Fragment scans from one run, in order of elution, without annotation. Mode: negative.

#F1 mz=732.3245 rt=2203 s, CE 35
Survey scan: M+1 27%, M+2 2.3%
573.384; 6%
617.383; 8%
626.409; 4%
644.373; 2%
653.495; 5%
670.334; 70%
688.316; 100%
696.322; 2%
713.401; 8%
714.362; 18%

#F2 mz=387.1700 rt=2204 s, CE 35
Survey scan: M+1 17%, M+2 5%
142.934; 2%
163.056; 100%
207.084; 10%
209.135; 4%
225.204; 3%
342.275; 7%
343.280; 5%
356.378; 4%
357.362; 32%
369.300; 25%

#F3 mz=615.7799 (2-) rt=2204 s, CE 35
329.317; 3%
571.517; 7%
575.952; 3%
584.793; 4%
588.688; 4%
589.464; 3%
597.748; 100%
598.449; 28%
606.797; 32%
668.339; 4%

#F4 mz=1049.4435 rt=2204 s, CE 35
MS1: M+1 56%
933.571; 5%
934.565; 3%
969.189; 6%
987.452; 6%
1004.574; 23%
1005.623; 12%
1013.419; 7%
1031.462; 100%

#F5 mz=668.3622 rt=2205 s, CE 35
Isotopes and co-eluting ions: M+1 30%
238.145; 22%
242.192; 3%
256.184; 5%
353.254; 8%
382.401; 2%
509.478; 10%
553.317; 100%
650.506; 5%

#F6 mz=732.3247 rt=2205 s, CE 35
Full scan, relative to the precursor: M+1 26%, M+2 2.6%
573.488; 6%
617.416; 6%
626.372; 4%
644.394; 3%
653.421; 6%
670.330; 71%
688.331; 100%
713.411; 12%
714.331; 22%

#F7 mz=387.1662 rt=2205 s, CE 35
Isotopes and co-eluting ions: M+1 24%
143.048; 2%
163.008; 100%
202.197; 2%
207.096; 8%
209.229; 3%
342.287; 7%
343.301; 8%
356.238; 6%
357.320; 27%
369.266; 23%

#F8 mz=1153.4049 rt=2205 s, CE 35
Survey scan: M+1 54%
483.263; 5%
484.287; 4%
990.279; 8%
1007.336; 16%
1008.368; 100%
1009.302; 13%
1136.544; 3%

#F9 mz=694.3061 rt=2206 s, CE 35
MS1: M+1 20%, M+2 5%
546.318; 3%
632.286; 9%
649.457; 5%
658.524; 3%
663.589; 2%
664.475; 3%
675.651; 20%
676.364; 100%
677.081; 3%
684.669; 3%

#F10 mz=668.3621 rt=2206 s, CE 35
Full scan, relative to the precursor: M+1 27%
238.075; 23%
239.108; 4%
242.060; 4%
256.197; 6%
353.189; 10%
509.372; 9%
553.383; 100%
554.387; 43%
650.408; 8%
651.471; 4%

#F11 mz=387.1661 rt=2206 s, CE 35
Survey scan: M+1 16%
112.914; 2%
163.125; 100%
207.069; 10%
209.239; 2%
343.395; 3%
356.359; 6%
357.355; 22%
369.310; 21%

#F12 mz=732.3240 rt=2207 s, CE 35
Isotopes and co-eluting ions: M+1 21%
573.447; 5%
617.366; 7%
626.421; 4%
653.328; 6%
670.356; 73%
671.386; 2%
688.329; 100%
697.291; 2%
713.417; 17%
714.352; 26%

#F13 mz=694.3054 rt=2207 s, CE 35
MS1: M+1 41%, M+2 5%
632.332; 8%
676.294; 100%

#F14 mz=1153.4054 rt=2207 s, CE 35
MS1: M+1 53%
483.216; 7%
484.308; 3%
989.282; 2%
990.255; 10%
991.423; 2%
1007.445; 26%
1008.329; 100%
1009.363; 22%
1136.531; 3%

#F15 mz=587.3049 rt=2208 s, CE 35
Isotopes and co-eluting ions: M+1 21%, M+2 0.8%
229.116; 5%
244.196; 10%
357.359; 12%
468.270; 5%
486.335; 58%
525.458; 47%
542.400; 4%
543.373; 100%
568.465; 7%
569.348; 31%

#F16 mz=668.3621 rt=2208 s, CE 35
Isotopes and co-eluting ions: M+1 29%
238.130; 22%
239.092; 3%
242.078; 5%
256.135; 5%
353.227; 9%
509.404; 7%
553.365; 100%
554.378; 30%
650.409; 7%
651.460; 3%

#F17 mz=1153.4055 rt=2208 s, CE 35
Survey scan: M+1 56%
483.238; 6%
484.264; 3%
728.350; 2%
990.302; 9%
1007.466; 27%
1008.339; 100%
1009.360; 13%
1094.458; 3%
1136.490; 2%

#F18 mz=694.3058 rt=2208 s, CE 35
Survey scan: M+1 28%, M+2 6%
546.233; 3%
632.344; 8%
658.399; 2%
676.307; 100%

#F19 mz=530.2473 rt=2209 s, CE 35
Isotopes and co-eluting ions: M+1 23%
309.212; 6%
366.224; 3%
429.310; 9%
468.403; 10%
485.666; 3%
486.435; 15%
494.377; 7%
512.257; 100%

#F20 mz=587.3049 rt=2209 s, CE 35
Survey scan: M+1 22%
229.182; 5%
244.237; 11%
357.349; 14%
468.386; 4%
486.409; 53%
525.383; 51%
542.854; 14%
543.491; 100%
568.315; 9%
569.334; 43%

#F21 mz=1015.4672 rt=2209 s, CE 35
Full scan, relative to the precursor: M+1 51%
486.336; 3%
503.365; 2%
583.420; 6%
697.461; 6%
715.465; 4%
997.430; 100%
998.419; 2%

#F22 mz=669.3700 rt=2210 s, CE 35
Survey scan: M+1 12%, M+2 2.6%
238.099; 21%
239.193; 3%
242.233; 4%
256.160; 6%
353.302; 10%
509.380; 8%
553.348; 100%
554.381; 24%
650.370; 8%
651.398; 4%

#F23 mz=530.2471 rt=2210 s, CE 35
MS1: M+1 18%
229.040; 2%
309.263; 6%
366.316; 3%
429.300; 12%
468.392; 11%
486.421; 17%
494.224; 7%
512.263; 100%

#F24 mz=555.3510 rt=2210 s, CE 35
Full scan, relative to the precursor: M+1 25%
242.189; 100%
329.339; 3%
337.349; 3%
355.382; 9%
409.223; 7%
493.403; 3%
511.383; 26%
525.442; 4%
536.656; 5%
537.359; 29%

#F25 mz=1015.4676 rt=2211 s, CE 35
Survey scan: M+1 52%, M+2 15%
486.420; 3%
503.413; 2%
583.346; 5%
697.347; 7%
715.546; 4%
997.401; 100%

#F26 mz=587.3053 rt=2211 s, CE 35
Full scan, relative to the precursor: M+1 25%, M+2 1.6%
228.965; 5%
244.138; 11%
357.395; 9%
396.286; 4%
468.280; 5%
486.334; 48%
525.457; 41%
543.329; 100%
568.539; 14%
569.352; 38%

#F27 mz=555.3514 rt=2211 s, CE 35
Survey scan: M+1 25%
242.173; 100%
285.278; 2%
329.164; 4%
337.381; 3%
355.337; 8%
365.339; 11%
409.431; 5%
511.343; 29%
525.503; 5%
537.411; 26%

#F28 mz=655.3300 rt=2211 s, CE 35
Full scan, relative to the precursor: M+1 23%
297.198; 6%
427.282; 4%
507.399; 4%
508.395; 8%
525.370; 52%
526.448; 19%
610.497; 4%
619.339; 8%
636.542; 27%
637.394; 100%

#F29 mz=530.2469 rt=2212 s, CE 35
185.099; 3%
229.133; 4%
300.250; 3%
309.271; 5%
366.274; 2%
429.329; 18%
468.400; 18%
486.263; 31%
494.329; 8%
512.298; 100%

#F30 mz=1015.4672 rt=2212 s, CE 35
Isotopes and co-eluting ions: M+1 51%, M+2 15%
486.341; 4%
503.465; 4%
583.414; 7%
697.424; 6%
715.435; 4%
997.409; 100%

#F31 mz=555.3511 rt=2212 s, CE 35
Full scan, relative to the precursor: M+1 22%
216.261; 4%
242.164; 100%
329.378; 3%
355.438; 7%
365.294; 10%
409.300; 5%
493.471; 3%
511.458; 30%
525.353; 4%
537.309; 29%

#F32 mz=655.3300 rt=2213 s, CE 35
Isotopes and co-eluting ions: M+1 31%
243.173; 3%
297.258; 7%
427.363; 5%
508.426; 7%
525.399; 45%
526.375; 18%
610.491; 4%
619.398; 8%
636.526; 20%
637.393; 100%

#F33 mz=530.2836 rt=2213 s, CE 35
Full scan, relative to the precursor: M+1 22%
185.112; 4%
187.094; 3%
229.136; 6%
300.210; 5%
309.271; 4%
429.308; 24%
468.397; 24%
486.323; 38%
494.329; 7%
512.280; 100%

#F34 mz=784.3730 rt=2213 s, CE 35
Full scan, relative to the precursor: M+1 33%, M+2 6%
423.290; 3%
441.369; 4%
508.434; 2%
619.378; 4%
637.392; 8%
655.513; 3%
740.477; 3%
748.494; 6%
766.372; 100%
767.452; 2%

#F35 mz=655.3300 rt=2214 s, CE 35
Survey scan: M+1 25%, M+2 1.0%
243.154; 4%
297.199; 8%
427.349; 4%
508.353; 8%
524.827; 6%
525.462; 48%
526.411; 17%
619.445; 10%
636.568; 21%
637.390; 100%

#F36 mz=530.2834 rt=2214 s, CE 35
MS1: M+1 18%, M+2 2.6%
185.068; 6%
187.166; 4%
229.103; 6%
300.227; 5%
309.253; 4%
429.402; 36%
468.283; 32%
486.278; 48%
494.198; 9%
512.338; 100%

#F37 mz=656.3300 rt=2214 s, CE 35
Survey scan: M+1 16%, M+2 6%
508.350; 9%
509.381; 6%
525.375; 6%
526.404; 23%
527.431; 11%
612.490; 5%
619.401; 5%
620.445; 9%
637.369; 87%
638.398; 100%

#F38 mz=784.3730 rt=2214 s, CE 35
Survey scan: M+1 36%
423.385; 3%
441.362; 3%
619.292; 8%
636.394; 2%
637.467; 6%
655.412; 4%
740.590; 3%
748.436; 7%
765.850; 10%
766.473; 100%

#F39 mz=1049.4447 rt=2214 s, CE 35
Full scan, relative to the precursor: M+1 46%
617.214; 5%
635.316; 3%
737.440; 3%
969.444; 2%
987.552; 11%
1005.577; 8%
1013.497; 10%
1031.343; 100%
1032.038; 2%

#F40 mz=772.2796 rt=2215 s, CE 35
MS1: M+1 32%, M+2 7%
736.375; 2%
754.282; 100%

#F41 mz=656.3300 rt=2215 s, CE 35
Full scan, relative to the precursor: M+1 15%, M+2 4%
227.120; 4%
508.390; 7%
509.384; 4%
525.430; 5%
526.388; 23%
527.402; 7%
619.402; 7%
620.394; 5%
637.386; 100%
638.374; 66%

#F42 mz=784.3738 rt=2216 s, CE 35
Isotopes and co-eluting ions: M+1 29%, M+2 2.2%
423.389; 2%
619.329; 5%
636.383; 3%
637.513; 7%
655.494; 3%
740.415; 2%
748.453; 7%
765.659; 15%
766.418; 100%

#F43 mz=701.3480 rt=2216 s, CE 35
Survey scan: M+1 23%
352.211; 7%
355.193; 8%
483.320; 100%
570.381; 17%
653.365; 8%
656.445; 11%
665.389; 8%
682.406; 37%
683.344; 76%
684.400; 8%

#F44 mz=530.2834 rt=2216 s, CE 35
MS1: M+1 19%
185.053; 13%
229.161; 16%
429.337; 78%
430.440; 21%
468.381; 61%
469.375; 23%
486.358; 100%
487.450; 30%
512.317; 95%
513.388; 43%

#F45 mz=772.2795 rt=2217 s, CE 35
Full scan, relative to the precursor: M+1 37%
736.371; 2%
754.283; 100%

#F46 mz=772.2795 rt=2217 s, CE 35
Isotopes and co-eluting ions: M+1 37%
553.481; 3%
737.403; 3%
754.348; 100%
755.321; 97%

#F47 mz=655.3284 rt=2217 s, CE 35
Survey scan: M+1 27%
227.084; 5%
508.363; 9%
509.415; 5%
525.632; 5%
526.458; 22%
527.507; 6%
619.413; 10%
620.476; 6%
637.408; 100%
638.368; 78%

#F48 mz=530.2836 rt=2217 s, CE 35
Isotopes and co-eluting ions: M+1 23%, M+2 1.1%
185.118; 12%
229.119; 16%
429.356; 69%
430.322; 20%
468.396; 56%
469.382; 17%
486.360; 100%
487.468; 26%
512.273; 94%
513.308; 27%

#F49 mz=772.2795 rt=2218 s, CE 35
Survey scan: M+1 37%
755.339; 100%
756.318; 21%

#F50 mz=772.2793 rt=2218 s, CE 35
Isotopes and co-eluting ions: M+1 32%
754.307; 100%

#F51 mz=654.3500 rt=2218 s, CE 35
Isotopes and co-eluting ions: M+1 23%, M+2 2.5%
243.231; 6%
297.244; 14%
427.347; 3%
507.298; 3%
524.429; 2%
525.450; 100%
610.538; 8%
635.790; 4%
636.437; 28%
637.436; 6%

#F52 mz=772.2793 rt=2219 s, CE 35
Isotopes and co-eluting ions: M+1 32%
754.367; 100%
755.313; 82%

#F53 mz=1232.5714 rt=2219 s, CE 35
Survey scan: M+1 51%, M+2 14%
866.297; 4%
1152.550; 4%
1169.651; 3%
1170.627; 3%
1179.587; 3%
1196.387; 52%
1197.724; 4%
1211.900; 3%
1213.479; 91%
1214.527; 100%

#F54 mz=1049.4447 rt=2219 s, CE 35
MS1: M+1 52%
618.169; 3%
737.456; 2%
869.747; 3%
970.555; 5%
988.534; 13%
1005.861; 3%
1006.673; 5%
1014.471; 8%
1031.781; 22%
1032.434; 100%

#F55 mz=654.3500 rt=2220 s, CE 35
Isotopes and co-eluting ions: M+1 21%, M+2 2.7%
243.176; 7%
297.248; 10%
427.301; 3%
507.496; 3%
508.393; 2%
525.354; 100%
610.540; 7%
636.331; 31%
637.363; 6%

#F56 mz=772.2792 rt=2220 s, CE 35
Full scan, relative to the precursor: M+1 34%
754.325; 100%
755.331; 51%

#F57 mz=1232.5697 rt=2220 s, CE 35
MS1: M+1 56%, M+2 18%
883.221; 3%
1051.548; 3%
1169.537; 3%
1170.706; 4%
1195.595; 11%
1196.533; 41%
1197.589; 4%
1201.765; 3%
1213.561; 81%
1214.533; 100%

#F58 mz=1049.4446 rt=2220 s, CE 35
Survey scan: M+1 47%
577.366; 3%
640.179; 3%
987.249; 4%
988.451; 8%
1005.529; 3%
1014.468; 11%
1015.501; 3%
1031.550; 23%
1032.502; 100%
1033.500; 2%

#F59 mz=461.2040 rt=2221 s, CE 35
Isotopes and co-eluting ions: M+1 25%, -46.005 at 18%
259.089; 7%
261.128; 36%
275.076; 100%
277.104; 4%
293.217; 32%
416.471; 8%
417.349; 6%
431.268; 8%
442.355; 15%
443.363; 20%

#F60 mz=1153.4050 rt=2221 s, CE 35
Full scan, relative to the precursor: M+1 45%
483.263; 7%
769.279; 2%
889.171; 2%
989.242; 8%
1007.264; 100%

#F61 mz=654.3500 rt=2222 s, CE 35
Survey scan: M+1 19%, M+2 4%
243.109; 7%
297.203; 16%
427.265; 5%
507.363; 3%
525.372; 100%
610.429; 10%
636.267; 31%
637.376; 6%

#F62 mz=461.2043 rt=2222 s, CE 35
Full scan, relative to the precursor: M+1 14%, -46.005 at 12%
259.053; 5%
261.129; 25%
262.246; 4%
275.135; 100%
293.095; 29%
416.475; 4%
417.243; 7%
431.295; 5%
442.357; 11%
443.348; 12%

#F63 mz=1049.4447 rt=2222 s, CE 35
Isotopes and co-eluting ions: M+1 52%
988.422; 8%
1014.257; 11%
1031.662; 10%
1032.426; 100%

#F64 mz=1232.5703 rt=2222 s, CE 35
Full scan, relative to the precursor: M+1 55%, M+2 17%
1068.539; 3%
1152.575; 3%
1169.595; 5%
1170.483; 7%
1187.562; 3%
1195.988; 17%
1196.611; 25%
1197.552; 5%
1213.617; 72%
1214.630; 100%

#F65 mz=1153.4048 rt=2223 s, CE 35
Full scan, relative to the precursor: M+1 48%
483.289; 7%
727.172; 3%
829.344; 2%
889.245; 4%
989.274; 9%
1007.334; 100%

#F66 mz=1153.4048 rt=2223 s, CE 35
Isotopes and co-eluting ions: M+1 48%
483.251; 9%
829.237; 3%
889.234; 2%
989.286; 8%
990.315; 2%
1007.323; 100%
1008.348; 34%
1093.519; 2%

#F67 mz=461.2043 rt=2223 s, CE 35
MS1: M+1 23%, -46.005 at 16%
261.173; 26%
262.124; 3%
275.091; 100%
277.210; 3%
293.177; 30%
416.405; 4%
417.366; 5%
431.276; 6%
442.189; 9%
443.302; 11%

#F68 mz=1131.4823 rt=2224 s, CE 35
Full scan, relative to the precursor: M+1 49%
612.446; 7%
744.250; 3%
855.346; 17%
984.541; 5%
1095.487; 16%
1096.429; 7%
1101.511; 5%
1112.661; 13%
1113.462; 100%
1114.462; 7%

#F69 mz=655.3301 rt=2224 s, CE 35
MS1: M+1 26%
227.110; 9%
410.269; 7%
509.331; 6%
527.364; 12%
528.501; 6%
613.531; 9%
620.399; 8%
621.432; 11%
638.377; 83%
639.372; 100%

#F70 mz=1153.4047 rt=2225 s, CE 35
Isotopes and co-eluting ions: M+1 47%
483.250; 7%
727.285; 2%
769.290; 3%
829.319; 2%
989.326; 7%
1007.310; 100%
1134.480; 2%

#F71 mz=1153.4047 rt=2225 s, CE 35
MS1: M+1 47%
483.238; 5%
989.268; 7%
1007.308; 100%
1008.312; 27%

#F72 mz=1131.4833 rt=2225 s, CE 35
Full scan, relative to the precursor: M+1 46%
612.374; 8%
630.397; 3%
855.410; 18%
984.473; 4%
1095.426; 21%
1096.408; 9%
1101.605; 5%
1112.646; 16%
1113.521; 100%
1114.454; 8%

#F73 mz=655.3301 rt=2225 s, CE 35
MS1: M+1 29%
227.130; 6%
410.316; 6%
509.357; 6%
510.498; 6%
527.442; 7%
613.371; 6%
620.343; 10%
621.429; 7%
638.372; 90%
639.390; 100%

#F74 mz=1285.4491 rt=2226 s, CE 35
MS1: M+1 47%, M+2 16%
901.252; 4%
961.497; 3%
1007.298; 13%
1093.334; 3%
1139.430; 19%
1153.359; 23%
1225.472; 100%
1255.446; 4%
1266.553; 13%
1267.666; 4%

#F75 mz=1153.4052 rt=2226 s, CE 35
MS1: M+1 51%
483.329; 9%
727.154; 2%
769.283; 2%
989.241; 7%
990.309; 2%
1007.355; 100%
1008.354; 37%

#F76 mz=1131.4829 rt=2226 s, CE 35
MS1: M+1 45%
612.400; 9%
855.502; 13%
984.441; 6%
1077.625; 2%
1083.553; 2%
1095.404; 23%
1096.434; 9%
1101.477; 3%
1113.370; 100%
1114.489; 8%

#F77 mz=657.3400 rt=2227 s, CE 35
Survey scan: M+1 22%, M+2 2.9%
227.141; 6%
410.240; 5%
527.472; 5%
612.493; 5%
613.496; 7%
620.503; 6%
621.433; 10%
637.669; 6%
638.391; 52%
639.421; 100%

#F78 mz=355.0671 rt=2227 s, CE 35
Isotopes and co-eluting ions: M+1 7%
191.045; 100%
209.089; 33%
224.168; 4%
225.061; 6%
265.092; 13%
267.161; 23%
295.240; 13%
311.171; 4%
336.656; 6%
337.274; 9%

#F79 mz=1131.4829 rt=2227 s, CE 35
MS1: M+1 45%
612.420; 10%
855.669; 14%
856.605; 5%
1095.498; 20%
1096.446; 21%
1097.550; 5%
1101.499; 8%
1113.453; 100%
1114.416; 79%
1115.604; 7%

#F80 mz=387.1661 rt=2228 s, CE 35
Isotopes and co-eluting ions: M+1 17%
118.922; 2%
163.145; 42%
207.160; 100%
225.065; 3%
343.224; 7%
356.230; 17%
357.305; 7%
368.237; 5%
369.271; 25%

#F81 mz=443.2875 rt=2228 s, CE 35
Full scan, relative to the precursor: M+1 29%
242.248; 3%
313.260; 2%
342.330; 8%
399.315; 100%
425.284; 2%

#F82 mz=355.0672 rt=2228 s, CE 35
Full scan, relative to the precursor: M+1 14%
146.917; 5%
191.031; 100%
209.014; 28%
223.993; 4%
242.261; 4%
265.100; 14%
267.184; 15%
295.174; 19%
311.193; 6%
337.221; 17%

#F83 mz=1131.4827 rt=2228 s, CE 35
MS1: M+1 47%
612.393; 11%
855.421; 14%
856.565; 8%
984.477; 5%
1095.461; 18%
1096.434; 20%
1097.520; 6%
1113.472; 100%
1114.460; 63%
1115.369; 4%

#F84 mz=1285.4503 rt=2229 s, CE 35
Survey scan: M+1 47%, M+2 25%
901.335; 3%
919.327; 3%
961.273; 3%
1007.419; 14%
1139.379; 20%
1153.352; 14%
1165.263; 4%
1225.433; 100%
1266.494; 5%
1267.458; 4%

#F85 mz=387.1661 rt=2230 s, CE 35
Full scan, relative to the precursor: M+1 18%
163.128; 57%
207.083; 100%
225.170; 5%
342.352; 3%
343.338; 6%
356.305; 16%
357.302; 9%
369.253; 30%

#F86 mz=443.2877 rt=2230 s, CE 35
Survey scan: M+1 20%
242.251; 3%
342.350; 8%
399.343; 100%

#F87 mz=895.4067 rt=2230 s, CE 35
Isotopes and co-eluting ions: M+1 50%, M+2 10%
833.462; 4%
877.360; 100%

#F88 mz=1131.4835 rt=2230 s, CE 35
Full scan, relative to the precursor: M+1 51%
612.354; 11%
855.388; 13%
856.503; 6%
984.494; 6%
1077.335; 2%
1095.488; 20%
1096.452; 16%
1097.424; 3%
1113.443; 100%
1114.479; 51%

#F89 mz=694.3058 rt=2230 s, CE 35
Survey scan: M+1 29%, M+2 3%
546.272; 5%
632.553; 6%
646.449; 3%
649.524; 5%
650.640; 3%
663.292; 3%
664.518; 10%
675.521; 33%
676.440; 100%
684.576; 4%

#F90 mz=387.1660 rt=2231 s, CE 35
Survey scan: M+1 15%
112.997; 3%
163.110; 48%
207.055; 100%
343.210; 5%
356.313; 8%
357.408; 3%
369.355; 23%

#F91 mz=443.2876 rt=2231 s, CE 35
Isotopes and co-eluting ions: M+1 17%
342.293; 10%
399.332; 100%
425.259; 2%

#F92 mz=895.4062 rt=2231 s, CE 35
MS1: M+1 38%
833.484; 4%
859.474; 3%
877.410; 100%

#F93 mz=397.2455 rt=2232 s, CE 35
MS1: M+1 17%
169.075; 6%
183.065; 4%
213.112; 100%

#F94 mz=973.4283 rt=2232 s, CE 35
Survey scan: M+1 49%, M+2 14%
599.403; 9%
617.368; 2%
713.488; 17%
731.453; 17%
796.465; 2%
814.465; 3%
840.427; 9%
858.488; 10%
929.508; 3%
955.376; 100%

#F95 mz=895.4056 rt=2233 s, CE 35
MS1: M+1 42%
833.547; 5%
859.450; 3%
877.422; 100%

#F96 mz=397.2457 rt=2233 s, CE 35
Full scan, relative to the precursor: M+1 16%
169.180; 7%
183.097; 4%
213.084; 100%
267.052; 4%
353.391; 2%

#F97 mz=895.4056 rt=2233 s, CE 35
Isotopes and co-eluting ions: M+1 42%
671.334; 2%
759.351; 3%
834.439; 6%
851.737; 2%
877.457; 39%
878.437; 100%

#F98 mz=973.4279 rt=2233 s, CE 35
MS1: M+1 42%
599.375; 13%
616.323; 5%
713.441; 25%
731.372; 27%
814.513; 5%
840.440; 11%
858.334; 12%
929.526; 5%
954.873; 35%
955.484; 100%

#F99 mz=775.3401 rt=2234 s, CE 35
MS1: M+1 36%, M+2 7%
730.373; 6%
731.510; 8%
738.335; 6%
739.324; 6%
743.897; 4%
744.625; 6%
745.633; 14%
751.540; 4%
756.333; 100%
757.386; 87%

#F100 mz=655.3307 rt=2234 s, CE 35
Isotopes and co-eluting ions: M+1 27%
227.098; 4%
409.281; 2%
427.377; 3%
507.320; 2%
508.451; 7%
526.387; 5%
619.362; 9%
637.351; 100%

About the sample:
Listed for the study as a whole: food metagenome, blank sample
Instrument: LTQ-FT (Thermo Fisher Scientific)
This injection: food: Natto; organism: food metagenome
Project: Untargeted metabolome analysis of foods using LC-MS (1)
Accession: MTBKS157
